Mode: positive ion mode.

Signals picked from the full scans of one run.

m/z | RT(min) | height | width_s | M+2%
347.140 | 3.55 | 3.5e1 | 3 | -
117.091 | 3.55 | 2.3e1 | 3 | -
594.802 | 3.55 | 2.0e1 | 3 | -
100.510 | 3.55 | 1.1e1 | 2 | -
158.007 | 3.56 | 1.9e1 | 10 | -
145.936 | 3.56 | 1.5e1 | 5 | -
379.065 | 3.56 | 1.4e1 | 3 | -
111.021 | 3.57 | 4.4e1 | 15 | -
159.970 | 3.57 | 1.1e1 | 3 | -
295.135 | 3.58 | 3.8e1 | 3 | -
171.999 | 3.59 | 1.1e1 | 3 | -
327.210 | 3.59 | 1.7e1 | 4 | -
1215.222 | 3.60 | 4.4e1 | 2 | -
634.067 | 3.60 | 4.2e1 | 4 | -
579.132 | 3.60 | 3.3e1 | 3 | -
597.169 | 3.60 | 1.6e1 | 4 | -
580.751 | 3.60 | 1.4e1 | 3 | -
635.077 | 3.61 | 3.5e1 | 3 | -
603.128 | 3.61 | 2.1e1 | 4 | -
437.194 | 3.61 | 1.4e1 | 3 | -
634.560 | 3.61 | 1.1e1 | 2 | -
579.146 | 3.62 | 5.0e1 | 3 | -
438.193 | 3.64 | 4.2e1 | 4 | -
130.162 | 3.64 | 2.4e1 | 2 | -
111.987 | 3.64 | 1.8e1 | 5 | -
128.958 | 3.64 | 3.7e1 | 5 | -
186.960 | 3.65 | 3.3e1 | 5 | -
727.210 | 3.67 | 3.6e1 | 3 | -
293.121 | 3.68 | 3.6e1 | 4 | -
280.088 | 3.69 | 1.5e1 | 3 | -
147.046 | 3.70 | 2.8e1 | 4 | -
436.184 | 3.70 | 3.2e1 | 5 | -
263.147 | 3.70 | 2.4e1 | 4 | -
243.054 | 3.71 | 3.5e1 | 2 | -
112.965 | 3.72 | 1.4e1 | 5 | -
115.965 | 3.72 | 1.1e1 | 6 | -
743.207 | 3.73 | 3.5e1 | 7 | -
158.009 | 3.75 | 2.6e1 | 10 | -
111.987 | 3.75 | 1.7e1 | 3 | -
112.018 | 3.76 | 1.6e1 | 12 | -
